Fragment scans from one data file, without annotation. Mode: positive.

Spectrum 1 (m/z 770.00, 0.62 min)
Abundant (50-100%)	116.0771
Less abundant (10-50%)	132.1072, 156.0910, 162.0758, 164.0753, 176.1153, 180.0943, 184.0757, 212.1225, 346.1751

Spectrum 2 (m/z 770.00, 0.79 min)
Abundant (50-100%)	120.0870, 166.0970
Less abundant (10-50%)	156.0849, 229.1633, 231.1834, 247.1050, 291.0973, 307.1105, 317.0842, 392.1525

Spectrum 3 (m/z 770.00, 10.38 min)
Abundant (50-100%)	145.0998, 682.6396
Less abundant (10-50%)	107.0820, 109.1005, 133.0993, 395.3636, 654.6071, 656.6188, 664.6160, 683.6345

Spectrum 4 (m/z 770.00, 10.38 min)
Abundant (50-100%)	682.6340
Less abundant (10-50%)	133.1012, 135.1174, 145.1021, 147.1179, 159.1167, 187.1470, 335.2538, 654.5944, 683.6348

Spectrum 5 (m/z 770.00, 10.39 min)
Abundant (50-100%)	313.2732, 682.6324, 683.6353
Less abundant (10-50%)	124.0905, 159.1154, 187.1500, 427.3536, 654.5892, 664.6226, 714.5441

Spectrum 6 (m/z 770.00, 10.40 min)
Abundant (50-100%)	145.0996, 654.6046, 682.6293
Less abundant (10-50%)	119.0851, 121.1030, 135.1189, 171.1156, 313.2724, 655.6017, 683.6371

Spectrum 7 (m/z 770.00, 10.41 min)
Abundant (50-100%)	119.0872, 654.5986, 682.6336
Less abundant (10-50%)	145.1027, 161.1316, 173.1330, 313.2779, 655.5982, 664.6270, 683.6298

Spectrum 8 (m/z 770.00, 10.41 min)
Abundant (50-100%)	654.5984, 682.6285
Less abundant (10-50%)	119.0868, 159.1179, 283.2626, 313.2792, 427.3513, 564.2759, 664.6127, 683.6324

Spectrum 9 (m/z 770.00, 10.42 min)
Abundant (50-100%)	654.5985, 682.6335
Less abundant (10-50%)	119.0868, 135.1174, 241.1924, 275.1948, 313.2748, 655.6099, 664.6199, 683.6274

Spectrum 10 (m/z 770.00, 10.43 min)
Abundant (50-100%)	682.6284
Less abundant (10-50%)	109.1013, 133.1027, 135.1139, 157.1013, 159.1186, 187.1479, 654.5971, 664.6097, 683.6346

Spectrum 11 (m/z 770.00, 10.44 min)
Abundant (50-100%)	682.6328, 683.6312
Less abundant (10-50%)	121.1014, 146.1033, 159.1144, 313.2736, 551.5025, 564.2759, 654.6019, 684.6400

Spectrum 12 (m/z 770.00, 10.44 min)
Abundant (50-100%)	682.6299
Less abundant (10-50%)	135.1151, 159.1173, 173.1324, 257.2222, 564.2766, 625.2604, 636.5900, 654.6098, 714.5422

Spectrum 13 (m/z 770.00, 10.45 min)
Abundant (50-100%)	682.6365
Less abundant (10-50%)	119.0875, 125.0977, 161.1355, 173.1336, 199.1458, 551.4971, 564.2764, 654.6082, 683.6317

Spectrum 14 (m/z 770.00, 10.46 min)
Abundant (50-100%)	682.6326
Less abundant (10-50%)	121.1023, 157.1017, 313.2701, 538.2489, 625.2589, 654.5782, 654.6085, 664.6217, 683.6327

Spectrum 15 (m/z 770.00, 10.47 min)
Abundant (50-100%)	313.2711, 682.6329
Less abundant (10-50%)	105.0683, 119.0849, 123.1162, 159.1168, 173.1328, 175.1501, 654.6041, 683.6387

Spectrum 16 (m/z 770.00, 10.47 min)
Abundant (50-100%)	654.5967, 682.6281
Less abundant (10-50%)	145.1005, 159.1168, 161.1314, 283.2606, 313.2732, 656.6157, 664.6127, 683.6273

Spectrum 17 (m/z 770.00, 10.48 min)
Abundant (50-100%)	147.1157, 654.6021, 682.6330, 683.6339
Less abundant (10-50%)	93.0695, 109.1029, 135.1187, 313.2727, 625.2635, 664.6243

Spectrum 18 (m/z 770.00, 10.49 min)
Abundant (50-100%)	654.5984, 682.6263
Less abundant (10-50%)	107.0852, 109.1006, 313.2779, 564.2879, 625.2599, 636.5874, 664.6282, 683.6355

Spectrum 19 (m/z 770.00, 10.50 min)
Abundant (50-100%)	682.6251
Less abundant (10-50%)	109.1003, 147.1180, 149.1331, 161.1310, 283.2640, 625.2632, 636.5864, 654.5991, 664.6058

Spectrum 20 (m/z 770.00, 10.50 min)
Abundant (50-100%)	654.5990, 682.6267
Less abundant (10-50%)	107.0875, 133.1010, 145.1042, 149.1315, 187.1492, 538.2576, 655.5962, 683.6353

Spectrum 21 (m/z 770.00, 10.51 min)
Abundant (50-100%)	654.5972, 682.6241, 683.6312
Less abundant (10-50%)	147.1169, 159.1161, 161.1286, 283.2675, 397.3790, 564.2808, 664.6136

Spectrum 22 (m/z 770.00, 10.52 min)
Abundant (50-100%)	654.5945, 682.6270
Less abundant (10-50%)	149.1343, 538.2540, 564.2811, 631.4999, 655.6004, 664.6282, 683.6341, 684.6426

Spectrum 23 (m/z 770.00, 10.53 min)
Abundant (50-100%)	654.5932, 682.6279
Less abundant (10-50%)	145.1011, 159.1175, 283.2578, 537.2508, 538.2580, 611.4650, 625.2637, 683.6289

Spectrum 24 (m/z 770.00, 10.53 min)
Abundant (50-100%)	682.6301
Less abundant (10-50%)	135.1162, 145.0980, 173.1286, 283.2636, 335.2588, 564.2824, 625.2671, 654.5959, 683.6268

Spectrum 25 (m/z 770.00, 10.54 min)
Abundant (50-100%)	682.6296
Less abundant (10-50%)	133.0999, 159.1169, 283.2651, 564.2843, 625.2647, 654.5936, 655.6076, 683.6304, 684.6437

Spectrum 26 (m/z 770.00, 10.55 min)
Abundant (50-100%)	682.6317
Less abundant (10-50%)	105.0718, 133.1019, 157.1022, 187.1478, 283.2585, 564.2908, 611.4668, 625.2614, 654.6060

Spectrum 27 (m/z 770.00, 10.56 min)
Abundant (50-100%)	283.2605, 335.2610, 611.4584, 654.5972, 682.6295, 683.6344
Less abundant (10-50%)	147.1169, 159.1163, 313.2678, 655.5989

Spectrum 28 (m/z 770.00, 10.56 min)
Abundant (50-100%)	654.5950, 682.6309
Less abundant (10-50%)	109.1005, 147.1169, 201.1630, 283.2611, 313.2738, 564.2808, 664.6096, 683.6205

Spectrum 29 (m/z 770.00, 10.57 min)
Abundant (50-100%)	283.2614, 313.2735, 654.5948, 682.6272
Less abundant (10-50%)	107.0833, 145.1022, 147.1143, 159.1175, 664.6226, 683.6361

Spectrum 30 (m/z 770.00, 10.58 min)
Abundant (50-100%)	654.6006, 682.6318
Less abundant (10-50%)	133.0993, 135.1165, 313.2736, 413.3783, 564.2825, 611.4697, 655.6149, 664.6003

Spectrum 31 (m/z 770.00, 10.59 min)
Abundant (50-100%)	413.3738, 654.5984, 682.6304
Less abundant (10-50%)	121.1023, 161.1345, 262.2512, 283.2634, 550.2687, 564.2828, 683.6292

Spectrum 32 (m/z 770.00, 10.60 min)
Abundant (50-100%)	159.1163, 550.2649, 682.6353
Less abundant (10-50%)	147.1155, 313.2740, 413.3805, 551.2698, 654.5993, 664.6248, 683.6208

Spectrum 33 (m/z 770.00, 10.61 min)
Abundant (50-100%)	550.2656
Less abundant (10-50%)	161.1306, 313.2737, 337.2720, 413.3755, 414.3823, 551.2699, 654.5869, 682.6240, 683.6403

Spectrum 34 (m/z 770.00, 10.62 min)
Abundant (50-100%)	550.2676
Less abundant (10-50%)	121.0994, 157.1233, 255.2098, 283.2363, 413.3784, 551.2694, 682.6307
Low abundance (0-10%)	664.6245, 683.6234

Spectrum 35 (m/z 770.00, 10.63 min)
Abundant (50-100%)	550.2687
Less abundant (10-50%)	255.2079, 283.2369, 413.3755, 551.2714, 682.6324
Low abundance (0-10%)	414.3763, 552.2664, 654.6025, 683.6359

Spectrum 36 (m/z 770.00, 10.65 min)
Abundant (50-100%)	550.2672
Less abundant (10-50%)	119.0832, 283.2386, 413.3777, 551.2705, 682.6279
Low abundance (0-10%)	107.0829, 157.1225, 173.1307, 280.0407

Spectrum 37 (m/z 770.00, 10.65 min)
Abundant (50-100%)	550.2664
Less abundant (10-50%)	107.0855, 283.2394, 313.2722, 413.3755, 551.2704, 552.2710, 664.6230, 682.6259, 683.6313

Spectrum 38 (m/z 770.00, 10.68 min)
Abundant (50-100%)	413.3719, 550.2661, 682.6352
Less abundant (10-50%)	119.0869, 121.1011, 133.1014, 149.1332, 159.1181, 255.2145, 550.2907

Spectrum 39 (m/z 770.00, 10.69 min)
Abundant (50-100%)	107.0871, 550.2708, 551.2719, 682.6357
Less abundant (10-50%)	135.1174, 283.2623, 413.3773, 564.2850, 654.6060, 683.6366

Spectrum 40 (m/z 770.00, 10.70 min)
Abundant (50-100%)	283.2628, 550.2686, 682.6337
Less abundant (10-50%)	119.0840, 133.0988, 147.1166, 187.1485, 313.2705, 551.2666, 564.2902

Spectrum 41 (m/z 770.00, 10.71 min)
Abundant (50-100%)	145.1030, 283.2625, 550.2670, 551.2763, 564.2830, 682.6260
Less abundant (10-50%)	109.1007, 201.1633, 335.2614, 683.6461

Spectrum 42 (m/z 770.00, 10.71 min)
Abundant (50-100%)	283.2636, 682.6304
Less abundant (10-50%)	93.0713, 133.1015, 145.1011, 171.1161, 395.3610, 550.2771, 564.2889, 683.6376

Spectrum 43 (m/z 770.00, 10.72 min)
Abundant (50-100%)	119.0862, 159.1156, 283.2645, 550.2665, 564.2791, 682.6277
Less abundant (10-50%)	121.0996, 147.1144, 551.2739, 684.6335

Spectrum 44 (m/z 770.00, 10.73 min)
Abundant (50-100%)	175.1469, 682.6276
Less abundant (10-50%)	107.0858, 119.0852, 135.1154, 145.1023, 147.1162, 550.2723, 564.2874, 683.6319

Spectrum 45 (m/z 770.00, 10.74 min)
Abundant (50-100%)	147.1165, 283.2633, 550.2700, 682.6249
Less abundant (10-50%)	109.1037, 119.0876, 133.1003, 145.1018, 311.2889, 411.3609

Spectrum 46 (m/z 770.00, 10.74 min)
Abundant (50-100%)	283.2618, 682.6287
Less abundant (10-50%)	107.0845, 109.0999, 121.1017, 161.1308, 199.1463, 313.2713, 550.2565, 564.2897

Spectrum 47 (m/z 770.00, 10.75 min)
Abundant (50-100%)	313.2729, 682.6279
Less abundant (10-50%)	121.0994, 133.1025, 149.1350, 159.1182, 411.3565, 550.2720, 564.2869, 683.6335

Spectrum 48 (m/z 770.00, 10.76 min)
Abundant (50-100%)	175.1491, 283.2612, 550.2790, 682.6304, 683.6286
Less abundant (10-50%)	93.0705, 133.1023, 161.1345, 663.4460, 684.6403

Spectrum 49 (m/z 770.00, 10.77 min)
Abundant (50-100%)	95.0859, 107.0864, 119.0838, 147.1183, 159.1160, 173.1327, 283.2602, 550.2687, 564.2832, 682.6307

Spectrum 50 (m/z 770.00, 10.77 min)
Abundant (50-100%)	135.1166, 283.2628, 550.2612, 564.2809, 663.4457, 682.6287
Less abundant (10-50%)	107.0853, 147.1170, 159.1161, 683.6333

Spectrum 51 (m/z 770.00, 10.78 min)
Abundant (50-100%)	133.1007, 135.1166, 283.2621, 313.2715, 495.2667, 550.2682, 564.2833, 663.4444, 682.6303, 683.6328

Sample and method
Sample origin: Sceletium
Preparation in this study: Dried leaves ground in liquid nitrogen, extracted in methanol (50 mg/mL) with vortexing and sonication. UPLC BEH C18, ammonium hydroxide water/acetonitrile gradient, 13 min, Synapt G2 qToF ESI positive, MSE.
Run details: extract: methanol; method: UPLC BEH C18, Synapt G2 qToF, ESI positive, MSE; material: leaf
Dataset: Sceletium Molecular Networking - All Data
